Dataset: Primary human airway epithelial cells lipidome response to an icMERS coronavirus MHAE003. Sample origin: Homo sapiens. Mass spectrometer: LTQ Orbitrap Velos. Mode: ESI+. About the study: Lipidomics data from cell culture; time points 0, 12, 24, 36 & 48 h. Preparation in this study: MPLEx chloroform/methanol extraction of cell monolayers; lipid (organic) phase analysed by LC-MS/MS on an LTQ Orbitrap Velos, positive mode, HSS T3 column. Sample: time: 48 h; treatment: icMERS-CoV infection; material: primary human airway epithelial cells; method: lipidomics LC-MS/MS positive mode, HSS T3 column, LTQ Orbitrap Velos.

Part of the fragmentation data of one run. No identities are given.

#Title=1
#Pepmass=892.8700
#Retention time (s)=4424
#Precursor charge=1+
  201.2204: I = 61
  593.8865: I = 18
  619.7943: I = 17
  648.0277: I = 15
  821.2167: I = 15
  857.3452: I = 18
  858.2354: I = 16
  874.5475: I = 58
  875.2388: I = 100
  876.2455: I = 87
$$$$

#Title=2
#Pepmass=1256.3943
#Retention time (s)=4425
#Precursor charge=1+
  652.8088: I = 10
  670.0403: I = 14
  682.0168: I = 12
  694.8512: I = 100
  695.9310: I = 87
  1182.5548: I = 12
  1196.5969: I = 37
  1200.5519: I = 14
  1238.6848: I = 57
  1239.6821: I = 11
$$$$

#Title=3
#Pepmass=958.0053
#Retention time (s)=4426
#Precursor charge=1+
  674.9321: I = 6
  898.3301: I = 8
  900.4241: I = 6
  901.3822: I = 7
  922.3795: I = 11
  923.2765: I = 5
  926.4175: I = 6
  939.5071: I = 38
  940.3535: I = 100
  941.3105: I = 35
$$$$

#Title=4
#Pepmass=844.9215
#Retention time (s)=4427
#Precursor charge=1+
  532.7885: I = 13
  576.8434: I = 9
  588.8740: I = 19
  590.9236: I = 12
  608.9369: I = 22
  659.8351: I = 13
  747.0668: I = 13
  787.1559: I = 10
  827.2079: I = 100
  828.2190: I = 40
$$$$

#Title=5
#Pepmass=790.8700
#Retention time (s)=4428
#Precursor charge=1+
  184.1820: I = 4
  534.8839: I = 5
  535.8351: I = 3
  592.8877: I = 100
  605.7330: I = 33
  745.1882: I = 2
  756.1752: I = 3
  772.1791: I = 5
  773.1067: I = 36
  774.0720: I = 59
$$$$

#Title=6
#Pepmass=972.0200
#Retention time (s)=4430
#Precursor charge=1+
  603.7673: I = 11
  687.9163: I = 16
  689.9077: I = 22
  716.0011: I = 31
  915.2578: I = 32
  916.2986: I = 20
  936.4379: I = 12
  953.3794: I = 45
  954.3711: I = 100
  955.3021: I = 67
$$$$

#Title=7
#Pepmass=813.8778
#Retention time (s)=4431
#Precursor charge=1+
  575.7994: I = 12
  589.8336: I = 10
  603.8181: I = 11
  617.8632: I = 12
  659.9056: I = 11
  674.0150: I = 12
  744.0400: I = 11
  756.0409: I = 10
  758.0428: I = 14
  796.0872: I = 100
$$$$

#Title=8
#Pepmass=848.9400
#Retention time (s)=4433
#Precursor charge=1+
  534.9548: I = 8
  535.9556: I = 16
  591.0355: I = 16
  592.0347: I = 37
  830.4064: I = 100
  831.4506: I = 5
$$$$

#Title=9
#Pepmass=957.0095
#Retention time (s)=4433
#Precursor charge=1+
  673.8461: I = 6
  897.2760: I = 9
  899.2953: I = 6
  901.1251: I = 7
  921.3812: I = 13
  922.3335: I = 6
  925.3976: I = 5
  938.2888: I = 32
  939.2915: I = 100
  940.3004: I = 31
$$$$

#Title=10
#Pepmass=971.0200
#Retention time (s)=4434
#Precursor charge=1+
  619.9679: I = 7
  687.8809: I = 14
  914.2251: I = 25
  915.1661: I = 20
  925.2946: I = 6
  935.3463: I = 9
  936.3628: I = 11
  952.3060: I = 40
  953.3407: I = 100
  954.2758: I = 65
$$$$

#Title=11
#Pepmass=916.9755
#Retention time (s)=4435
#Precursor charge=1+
  109.1013: I = 5
  123.1166: I = 7
  243.1748: I = 4
  267.2680: I = 56
  323.3304: I = 100
  538.5912: I = 4
  594.6583: I = 6
  650.7220: I = 6
  898.9658: I = 6
  916.9842: I = 65
$$$$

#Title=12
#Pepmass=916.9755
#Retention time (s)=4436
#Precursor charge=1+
  538.9039: I = 2
  594.8766: I = 10
  650.9670: I = 5
  843.2363: I = 3
  864.3002: I = 11
  881.2877: I = 5
  882.2017: I = 100
  898.1908: I = 2
  899.2540: I = 14
  900.2223: I = 36
$$$$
